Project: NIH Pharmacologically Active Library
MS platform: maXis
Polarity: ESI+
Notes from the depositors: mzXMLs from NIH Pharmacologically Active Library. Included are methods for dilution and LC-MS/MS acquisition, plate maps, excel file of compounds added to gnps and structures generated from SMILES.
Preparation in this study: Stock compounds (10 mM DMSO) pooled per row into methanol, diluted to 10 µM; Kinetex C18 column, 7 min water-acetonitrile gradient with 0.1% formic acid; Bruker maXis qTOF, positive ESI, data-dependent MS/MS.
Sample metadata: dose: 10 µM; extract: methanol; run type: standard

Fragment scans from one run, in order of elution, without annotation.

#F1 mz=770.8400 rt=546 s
108.0757 32, 129.9988 21, 158.9621 42, 217.1652 22, 219.1744 100, 226.9501 93, 233.0651 23, 247.1085 23, 259.1731 25, 265.9653 22, 305.1934 23, 360.8623 22, 362.9267 34, 404.3162 27, 461.0653 33, 496.3069 29, 510.3391 34, 554.3686 25, 598.3267 24, 640.6072 22, 722.4460 23, 756.9978 25

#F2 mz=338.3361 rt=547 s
94.0726 71, 111.0991 49, 122.0915 74, 135.8619 83, 140.1596 100, 158.0844 68, 170.1614 54, 177.0902 49, 185.1255 63, 198.1231 54, 199.2257 48, 200.8528 62, 209.1108 62, 210.1338 52, 212.2396 51, 216.1049 45, 221.0989 57, 227.1687 66, 228.1567 63, 240.1776 77, 241.1039 58, 247.2402 71

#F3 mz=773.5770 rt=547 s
101.0608 21, 113.0545 22, 115.0761 26, 138.1217 22, 163.1114 20, 207.9582 25, 215.0966 25, 219.1771 100, 220.1761 30, 221.1744 20, 226.9525 44, 325.1365 22, 388.3486 22, 479.1603 20, 511.3587 22, 539.8348 21, 581.5524 21, 605.2217 21, 647.1181 20, 669.9437 28, 758.3684 21, 773.5872 90

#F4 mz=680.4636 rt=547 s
127.0789 52, 161.1346 44, 184.8738 42, 241.0822 50, 249.0556 44, 308.1096 49, 383.1243 44, 425.3468 42, 439.2034 100, 493.2407 46, 495.2664 99, 542.3582 66, 551.3231 74, 552.3374 71, 567.2981 51, 605.3735 63, 606.7945 46, 608.4041 44, 623.4052 47, 676.9323 47, 678.3638 60, 680.4724 50

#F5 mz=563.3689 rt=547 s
93.9780 43, 111.1201 28, 114.0960 26, 117.0877 27, 158.9682 54, 184.2221 26, 192.1371 30, 220.8770 26, 226.9509 100, 281.0936 31, 300.2229 26, 338.2512 29, 403.0330 29, 424.8256 26, 430.3077 29, 514.3766 38, 519.4698 26, 521.4314 27, 524.3952 35, 525.3961 58, 561.3970 73, 561.4777 37

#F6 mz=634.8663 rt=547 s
111.0362 42, 122.0947 42, 123.1163 48, 158.9643 78, 159.9644 36, 175.1303 35, 217.1654 45, 226.9484 100, 227.9583 63, 246.9023 35, 269.2053 45, 283.2648 74, 311.3006 42, 313.1928 48, 381.2077 41, 413.2939 35, 455.1698 47, 460.3097 47, 462.8841 40, 595.5214 42, 596.4787 36, 633.2389 49

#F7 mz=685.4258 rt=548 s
106.0388 10, 136.9590 10, 185.0142 13, 200.1085 11, 213.1071 11, 225.0493 11, 238.0412 10, 284.1247 10, 307.6970 16, 345.9002 11, 391.8428 10, 411.8146 10, 432.9347 12, 497.2685 9, 501.9140 9, 534.8188 10, 598.3469 10, 624.5130 11, 643.3757 11, 645.1995 11, 683.5355 9, 685.4342 100

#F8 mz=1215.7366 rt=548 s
90.9748 43, 219.1731 54, 226.9552 100, 255.8990 45, 259.9138 40, 293.2827 57, 299.0682 43, 330.1077 43, 333.9521 36, 430.9113 74, 441.2929 62, 467.2444 42, 521.8670 46, 532.8873 38, 628.8879 45, 649.8237 39, 702.4387 42, 738.5196 36, 740.7336 38, 746.6283 38, 810.7719 40, 1213.8928 52

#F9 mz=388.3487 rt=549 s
113.8430 36, 122.0935 44, 149.0239 100, 149.0477 43, 161.0788 56, 184.1057 38, 186.1178 34, 195.0975 37, 197.1183 35, 235.0657 38, 237.1454 53, 239.1696 43, 251.0822 39, 264.1603 30, 317.1570 48, 322.2390 38, 359.1590 42, 368.1354 41, 371.2199 40, 386.2719 40, 386.3423 36, 386.3854 49

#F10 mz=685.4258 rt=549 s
119.0836 47, 135.0784 64, 141.0678 46, 240.0842 43, 254.0932 42, 265.1344 59, 265.9615 53, 287.9854 49, 299.7978 48, 328.0742 42, 369.1359 48, 382.8364 44, 397.3774 44, 487.4637 47, 497.2817 46, 558.8471 44, 574.7687 47, 596.3842 47, 620.9355 52, 647.4449 49, 682.4443 43, 683.4299 100

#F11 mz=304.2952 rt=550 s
91.0563 65, 148.0746 39, 150.1259 41, 157.0869 41, 162.1387 14, 212.0098 48, 212.2352 100, 213.0690 9, 214.0754 46, 219.1225 35, 224.9563 14, 266.1693 31, 275.1378 47, 290.1851 42, 297.7816 39, 302.1943 39, 304.2958 34

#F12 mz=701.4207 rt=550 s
89.1180 36, 128.1172 40, 165.1073 32, 171.1202 33, 181.0474 35, 214.9675 31, 226.9482 47, 233.0797 31, 253.0631 34, 296.8756 35, 303.9823 34, 354.8784 31, 441.2670 31, 523.1991 32, 540.3371 33, 591.3737 34, 591.4095 53, 630.3699 42, 646.4095 35, 698.4755 58, 699.4985 34, 701.4221 100
